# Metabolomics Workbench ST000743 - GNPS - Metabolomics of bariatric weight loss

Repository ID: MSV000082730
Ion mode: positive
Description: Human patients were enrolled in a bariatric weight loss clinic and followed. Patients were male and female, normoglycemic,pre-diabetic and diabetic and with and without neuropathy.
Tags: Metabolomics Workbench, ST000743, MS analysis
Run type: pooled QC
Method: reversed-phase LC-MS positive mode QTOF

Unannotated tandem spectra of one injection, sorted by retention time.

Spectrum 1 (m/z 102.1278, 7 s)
productMz=58.0660; y=1
productMz=60.0452; y=100
productMz=60.0816; y=19
productMz=84.0783; y=1
productMz=102.1246; y=81

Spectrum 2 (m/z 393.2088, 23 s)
productMz=112.8958; y=24
productMz=114.8934; y=62
productMz=136.9405; y=13
productMz=138.9387; y=3
productMz=212.8712; y=4
productMz=212.9713; y=8
productMz=218.9427; y=2
productMz=252.8605; y=3
productMz=276.9047; y=2
productMz=292.8752; y=13
productMz=293.8857; y=2
productMz=294.8737; y=100
productMz=294.9311; y=4
productMz=310.8477; y=4

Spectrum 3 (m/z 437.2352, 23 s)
productMz=112.8940; y=54
productMz=114.8930; y=100
productMz=136.9400; y=27
productMz=138.9376; y=33
productMz=166.9522; y=40
productMz=272.8275; y=59
productMz=278.9059; y=41
productMz=294.8708; y=26
productMz=296.8718; y=34
productMz=308.8505; y=31
productMz=338.8572; y=69
productMz=339.0047; y=47
productMz=354.9381; y=30
productMz=376.8878; y=31

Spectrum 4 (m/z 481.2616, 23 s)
productMz=112.8955; y=2
productMz=120.9653; y=2
productMz=136.9399; y=100
productMz=202.9702; y=7
productMz=218.9432; y=75
productMz=234.9165; y=21
productMz=284.9725; y=8
productMz=300.9467; y=76
productMz=307.0147; y=1
productMz=316.9212; y=86
productMz=317.1156; y=1
productMz=382.9472; y=21
productMz=398.9239; y=14
productMz=481.2582; y=18

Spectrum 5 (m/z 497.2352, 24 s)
productMz=136.9398; y=34
productMz=218.9425; y=26
productMz=234.9165; y=18
productMz=300.9467; y=12
productMz=316.9204; y=37
productMz=332.8937; y=9
productMz=398.9239; y=14
productMz=414.8975; y=3
productMz=495.6550; y=1
productMz=497.2347; y=100

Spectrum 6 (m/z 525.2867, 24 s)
productMz=112.8956; y=85
productMz=114.8951; y=79
productMz=136.9381; y=53
productMz=218.9460; y=41
productMz=262.9255; y=40
productMz=263.0439; y=36
productMz=270.8295; y=35
productMz=278.9023; y=100
productMz=360.9460; y=41
productMz=426.7647; y=41
productMz=426.9383; y=36
productMz=427.0551; y=41
productMz=427.2246; y=38
productMz=442.9178; y=43

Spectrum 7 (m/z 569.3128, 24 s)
productMz=112.8936; y=9
productMz=136.9384; y=13
productMz=291.0391; y=14
productMz=292.8750; y=10
productMz=294.8782; y=9
productMz=307.0133; y=100
productMz=372.9706; y=8
productMz=373.1076; y=9
productMz=388.9249; y=11
productMz=389.0194; y=15
productMz=389.0980; y=9
productMz=471.0186; y=56
productMz=486.9875; y=15
productMz=551.1820; y=11

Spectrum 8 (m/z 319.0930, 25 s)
productMz=94.9299; y=1
productMz=112.8968; y=1
productMz=122.9254; y=1
productMz=136.9397; y=58
productMz=138.9379; y=100
productMz=218.9425; y=27
productMz=220.8996; y=2
productMz=220.9409; y=52
productMz=233.0350; y=3
productMz=234.9191; y=4
productMz=236.9159; y=29
productMz=258.9773; y=1
productMz=274.9096; y=3

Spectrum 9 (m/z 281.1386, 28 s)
productMz=69.0346; y=18
productMz=91.0558; y=8
productMz=107.0864; y=28
productMz=129.0579; y=9
productMz=133.0658; y=8
productMz=135.0803; y=100
productMz=136.9773; y=6
productMz=138.9731; y=11
productMz=147.0651; y=12
productMz=149.0231; y=25
productMz=150.0270; y=39
productMz=151.0293; y=39
productMz=207.0941; y=11
productMz=236.9530; y=7

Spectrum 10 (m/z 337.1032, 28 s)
productMz=59.0626; y=52
productMz=96.9257; y=44
productMz=112.8956; y=58
productMz=136.9380; y=56
productMz=136.9767; y=44
productMz=138.9382; y=100
productMz=140.9373; y=39
productMz=178.8713; y=59
productMz=180.9673; y=44
productMz=236.9134; y=66
productMz=238.9145; y=84
productMz=255.0945; y=93
productMz=292.8905; y=50
productMz=292.9124; y=44

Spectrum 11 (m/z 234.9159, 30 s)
productMz=136.9400; y=100
productMz=179.1042; y=2
productMz=234.9173; y=28

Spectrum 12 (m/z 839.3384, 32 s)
productMz=425.1352; y=49
productMz=451.7255; y=1
productMz=453.1658; y=100
productMz=839.3376; y=13

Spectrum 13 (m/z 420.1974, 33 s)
productMz=91.0564; y=4
productMz=119.0496; y=72
productMz=129.0540; y=5
productMz=137.0577; y=6
productMz=147.0658; y=5
productMz=265.1060; y=36
productMz=267.1189; y=5
productMz=283.1171; y=100
productMz=284.1333; y=3
productMz=383.9927; y=4
productMz=385.1606; y=12
productMz=403.1750; y=82
productMz=403.2575; y=6
productMz=420.2029; y=25

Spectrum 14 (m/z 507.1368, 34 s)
productMz=409.1655; y=5
productMz=425.1365; y=100
productMz=444.9241; y=1
productMz=447.1244; y=2
productMz=507.1373; y=10

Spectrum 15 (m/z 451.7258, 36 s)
productMz=241.1623; y=4
productMz=272.2096; y=6
productMz=299.1381; y=10
productMz=323.2779; y=6
productMz=341.2777; y=16
productMz=353.0751; y=8
productMz=387.2973; y=13
productMz=397.2924; y=3
productMz=398.2681; y=12
productMz=415.2711; y=3
productMz=415.3187; y=25
productMz=416.3182; y=100
productMz=434.3083; y=10
productMz=434.3288; y=17

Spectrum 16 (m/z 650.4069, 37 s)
productMz=119.0847; y=3
productMz=203.1421; y=1
productMz=219.1732; y=46
productMz=281.1452; y=1
productMz=415.2125; y=10
productMz=432.2432; y=1
productMz=437.1993; y=1
productMz=453.1695; y=2
productMz=454.1722; y=10
productMz=456.1628; y=1
productMz=590.1241; y=1
productMz=648.3239; y=1
productMz=650.4037; y=100

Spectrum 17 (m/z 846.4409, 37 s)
productMz=119.0854; y=13
productMz=135.0802; y=4
productMz=281.1388; y=10
productMz=295.1172; y=3
productMz=397.2013; y=3
productMz=413.8910; y=1
productMz=415.2107; y=100
productMz=432.2372; y=55
productMz=846.4414; y=22

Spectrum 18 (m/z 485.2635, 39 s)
productMz=71.0619; y=32
productMz=284.1822; y=2
productMz=414.3129; y=1
productMz=425.1519; y=1
productMz=431.3471; y=2
productMz=432.3141; y=1
productMz=441.3140; y=1
productMz=449.3200; y=1
productMz=449.3624; y=2
productMz=450.3303; y=2
productMz=450.3587; y=1
productMz=467.3698; y=1
productMz=468.3445; y=2
productMz=485.2637; y=100

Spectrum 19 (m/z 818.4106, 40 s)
productMz=119.0855; y=8
productMz=135.0809; y=2
productMz=267.1184; y=2
productMz=281.1377; y=4
productMz=295.1153; y=1
productMz=387.1807; y=32
productMz=397.2050; y=1
productMz=404.2086; y=13
productMz=415.2112; y=100
productMz=432.2381; y=53
productMz=818.4112; y=36

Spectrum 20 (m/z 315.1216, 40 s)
productMz=77.0395; y=2
productMz=105.0332; y=12
productMz=149.0585; y=100
productMz=187.1109; y=2
productMz=242.1782; y=1
productMz=262.2182; y=1
productMz=279.2266; y=1
productMz=280.2393; y=3
productMz=298.1779; y=2
productMz=315.1243; y=9

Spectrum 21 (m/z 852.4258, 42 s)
productMz=437.1926; y=100
productMz=438.1968; y=97

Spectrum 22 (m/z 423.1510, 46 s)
productMz=105.0716; y=23
productMz=106.0748; y=8
productMz=149.1038; y=8
productMz=239.1452; y=6
productMz=284.0143; y=7
productMz=346.0244; y=64
productMz=377.3327; y=10
productMz=387.3283; y=37
productMz=388.3123; y=9
productMz=388.3228; y=7
productMz=405.3337; y=34
productMz=406.1491; y=100
productMz=406.1738; y=23
productMz=406.3272; y=28

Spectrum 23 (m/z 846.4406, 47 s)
productMz=119.0857; y=9
productMz=135.0800; y=2
productMz=281.1389; y=7
productMz=295.1176; y=2
productMz=397.2004; y=2
productMz=415.2117; y=100
productMz=432.2385; y=30
productMz=846.4423; y=17

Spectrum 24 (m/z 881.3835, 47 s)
productMz=453.1659; y=30
productMz=467.1833; y=100
productMz=881.3906; y=26

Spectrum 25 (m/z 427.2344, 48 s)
productMz=59.0617; y=21
productMz=131.0810; y=1
productMz=188.1654; y=1
productMz=224.1791; y=1
productMz=262.9664; y=1
productMz=331.2982; y=1
productMz=363.3153; y=1
productMz=373.3184; y=1
productMz=377.2324; y=1
productMz=391.3253; y=2
productMz=392.3092; y=1
productMz=409.3351; y=1
productMz=410.2954; y=1
productMz=427.2350; y=100

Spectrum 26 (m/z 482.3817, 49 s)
productMz=277.2116; y=4
productMz=279.2342; y=8
productMz=315.2341; y=5
productMz=383.3290; y=6
productMz=387.3286; y=9
productMz=393.3210; y=6
productMz=401.3375; y=28
productMz=411.3222; y=38
productMz=419.3554; y=8
productMz=422.2213; y=9
productMz=429.3353; y=86
productMz=447.3466; y=100
productMz=465.3564; y=96
productMz=482.3753; y=54

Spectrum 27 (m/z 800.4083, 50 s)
productMz=119.0845; y=9
productMz=135.0795; y=2
productMz=281.1391; y=6
productMz=313.1173; y=9
productMz=369.1825; y=48
productMz=385.2054; y=1
productMz=386.2094; y=32
productMz=397.1936; y=2
productMz=414.2269; y=1
productMz=415.2105; y=100
productMz=432.2361; y=35
productMz=449.1523; y=3
productMz=522.2291; y=1
productMz=800.4127; y=41

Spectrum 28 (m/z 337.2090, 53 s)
productMz=59.0627; y=100
productMz=100.0460; y=1
productMz=133.0641; y=9
productMz=133.1043; y=2
productMz=159.1175; y=3
productMz=185.1353; y=1
productMz=187.1092; y=4
productMz=214.9547; y=2
productMz=251.1673; y=2
productMz=274.2195; y=2
productMz=279.0881; y=9
productMz=302.2182; y=8
productMz=319.2412; y=5
productMz=319.2617; y=4

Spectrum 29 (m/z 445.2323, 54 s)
productMz=59.0624; y=20
productMz=102.1270; y=1
productMz=119.0915; y=3
productMz=364.3258; y=2
productMz=385.2035; y=2
productMz=392.3207; y=2
productMz=392.3436; y=1
productMz=409.3145; y=4
productMz=410.3301; y=1
productMz=410.3435; y=1
productMz=427.3207; y=3
productMz=428.2124; y=6
productMz=428.3449; y=4
productMz=445.2388; y=100

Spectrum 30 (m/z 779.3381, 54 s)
productMz=365.1359; y=60
productMz=365.2162; y=1
productMz=381.1082; y=1
productMz=435.1550; y=2
productMz=436.1625; y=2
productMz=437.1919; y=100
productMz=453.1648; y=2
productMz=617.1877; y=2
productMz=779.3406; y=38
